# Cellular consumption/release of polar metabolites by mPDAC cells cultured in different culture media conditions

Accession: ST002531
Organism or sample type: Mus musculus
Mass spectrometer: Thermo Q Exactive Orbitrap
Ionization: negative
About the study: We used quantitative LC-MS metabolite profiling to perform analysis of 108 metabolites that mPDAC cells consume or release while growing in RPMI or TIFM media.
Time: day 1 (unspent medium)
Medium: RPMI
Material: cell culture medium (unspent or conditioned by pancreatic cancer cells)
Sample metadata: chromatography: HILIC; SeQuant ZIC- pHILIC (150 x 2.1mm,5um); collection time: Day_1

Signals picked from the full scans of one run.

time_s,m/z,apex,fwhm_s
547,74.210,3.7e4,13
547,74.196,3.1e4,11
548,234.932,1.1e5,11
548,197.959,9.8e4,13
548,98.960,9.4e4,17
548,118.952,7.5e4,21
548,92.470,6.7e4,20
548,119.947,6.3e4,25
548,469.738,5.6e4,17
548,275.937,5.4e4,8
548,506.356,4.8e4,24
548,97.521,4.8e4,17
548,436.948,4.7e4,20
548,75.477,4.5e4,26
548,85.169,4.2e4,13
548,170.059,4.2e4,10
548,72.391,3.2e4,18
550,119.987,2.2e5,13
550,121.034,1.2e5,11
550,208.847,9.7e4,18
550,159.490,7.8e4,17
550,316.904,7.0e4,12
550,753.658,6.8e4,28
550,294.400,6.3e4,54
550,95.033,6.0e4,13
550,256.744,5.9e4,28
550,123.989,5.7e4,21
550,360.117,5.3e4,17
550,176.458,5.2e4,19
550,197.526,5.1e4,14
550,155.912,5.0e4,8
550,119.313,4.8e4,30
550,179.924,4.7e4,35
550,320.558,4.6e4,12
550,71.795,4.5e4,33
550,146.692,4.3e4,57
550,455.244,3.9e4,12
550,74.217,3.6e4,20
551,129.020,2.1e5,14
551,136.864,1.1e5,24
551,638.170,1.1e5,8
551,350.363,7.9e4,19
551,129.040,7.2e4,20
551,340.997,7.1e4,13
551,206.215,6.2e4,12
551,162.539,5.9e4,17
551,145.052,5.7e4,14
551,188.417,5.3e4,21
551,98.815,5.2e4,13
551,85.201,5.2e4,8
551,167.019,5.2e4,13
551,211.732,5.2e4,40
551,245.160,5.1e4,16
551,173.090,4.5e4,40
551,74.233,4.4e4,15
551,108.137,4.3e4,7
551,97.989,4.3e4,7
551,121.884,4.3e4,8
551,74.215,4.0e4,7
551,312.353,3.9e4,20
551,85.195,3.8e4,34
552,160.843,1.6e5,12
552,162.840,1.3e5,6
552,98.958,1.3e5,17
552,241.031,8.3e4,11
552,294.403,7.4e4,28
552,269.129,7.0e4,6
552,159.605,7.0e4,7
552,384.520,6.3e4,27
552,184.704,6.0e4,34
552,250.849,6.0e4,13
552,149.316,5.7e4,19
552,88.798,5.6e4,11
552,85.209,5.5e4,8
552,271.385,5.4e4,7
552,223.058,5.3e4,11
552,74.203,4.4e4,25
552,117.436,4.3e4,41
552,113.226,4.3e4,24
552,78.090,4.0e4,18
553,96.963,1.8e5,18
553,396.986,1.7e5,7
553,159.546,1.5e5,8
553,169.835,1.4e5,8
553,201.804,1.2e5,8
553,166.027,1.1e5,11
553,88.005,1.1e5,15
553,220.015,9.7e4,19
553,360.013,7.6e4,14
553,523.384,7.1e4,6
553,252.102,6.9e4,8
553,224.289,6.7e4,7
553,865.187,6.5e4,18
553,104.413,6.0e4,11
553,216.295,6.0e4,25
553,192.245,5.9e4,28
553,144.137,5.8e4,18
553,85.250,5.5e4,20
553,264.922,5.4e4,30
553,74.531,4.8e4,8
553,86.409,4.5e4,19
553,86.021,4.3e4,19
553,74.218,3.6e4,65
553,88.793,3.5e4,14
554,135.069,2.1e5,13
554,135.896,1.6e5,21
554,258.984,1.5e5,12
554,424.044,1.4e5,9
554,150.891,1.3e5,26
554,325.029,1.2e5,7
554,167.838,1.1e5,11
554,662.404,1.1e5,18
554,823.959,9.1e4,8
554,898.730,6.7e4,11
554,350.358,6.1e4,15
554,109.794,5.8e4,25
554,74.236,5.5e4,8
554,80.141,5.4e4,14
554,271.319,5.4e4,25
554,232.613,4.9e4,34
554,136.086,4.8e4,28
554,130.846,4.8e4,32
554,165.602,4.5e4,60
554,152.924,4.4e4,38
554,79.105,4.2e4,23
554,94.773,4.1e4,49
554,85.221,4.1e4,17
554,73.602,3.4e4,37
556,295.009,1.8e5,31
556,172.832,8.6e4,15
556,423.940,6.7e4,19
556,205.875,4.7e4,27
556,89.206,4.4e4,18
556,81.552,4.3e4,33
557,260.982,1.9e5,12
557,215.016,1.4e5,9
557,168.837,7.8e4,15
557,98.799,5.8e4,5
557,316.117,5.6e4,12
557,85.186,5.0e4,8
557,113.000,4.6e4,39
557,94.204,3.8e4,14
557,88.799,3.3e4,13
558,74.025,6.9e4,8
558,401.119,3.9e4,9
559,215.063,1.2e5,17
559,80.966,4.1e4,7
559,245.159,3.8e4,46
559,188.094,3.4e4,14
560,257.821,1.7e5,12
560,638.202,8.5e4,9
560,128.973,6.3e4,15
560,159.493,5.3e4,43
560,166.995,3.3e4,6
561,403.085,1.4e5,32
561,255.824,1.3e5,11
561,284.064,1.1e5,33
561,212.023,9.8e4,11
561,190.040,9.8e4,9
561,222.048,8.2e4,18
561,405.082,6.1e4,18
561,116.973,6.0e4,22
561,77.015,4.7e4,8
561,213.065,4.4e4,26
561,159.560,4.2e4,25
561,217.006,4.1e4,8
561,411.497,4.0e4,12
561,85.214,2.7e4,12
563,425.067,5.7e4,21
563,214.019,5.3e4,9
563,214.951,4.6e4,15
563,115.941,3.8e4,22
563,150.204,3.3e4,9
564,215.063,1.3e5,6
564,215.011,8.8e4,21
564,662.407,5.4e4,11
564,176.995,5.3e4,13
564,155.060,5.1e4,16
564,176.458,3.5e4,42
564,160.063,3.4e4,8
564,98.777,2.3e4,6
565,662.390,5.4e4,27
565,214.076,4.8e4,11
565,340.770,4.4e4,14
565,138.020,4.3e4,9
565,92.471,4.1e4,32
565,302.130,3.9e4,7
565,167.013,3.8e4,21
565,287.175,3.4e4,15
566,176.045,9.3e4,16
566,237.016,6.8e4,14
566,261.005,4.8e4,12
566,340.587,3.8e4,14
566,167.009,3.7e4,12
566,182.065,3.7e4,11
566,115.930,3.7e4,7
566,188.482,3.5e4,8
566,74.192,2.9e4,8
567,340.148,1.6e5,18
567,668.065,6.2e4,7
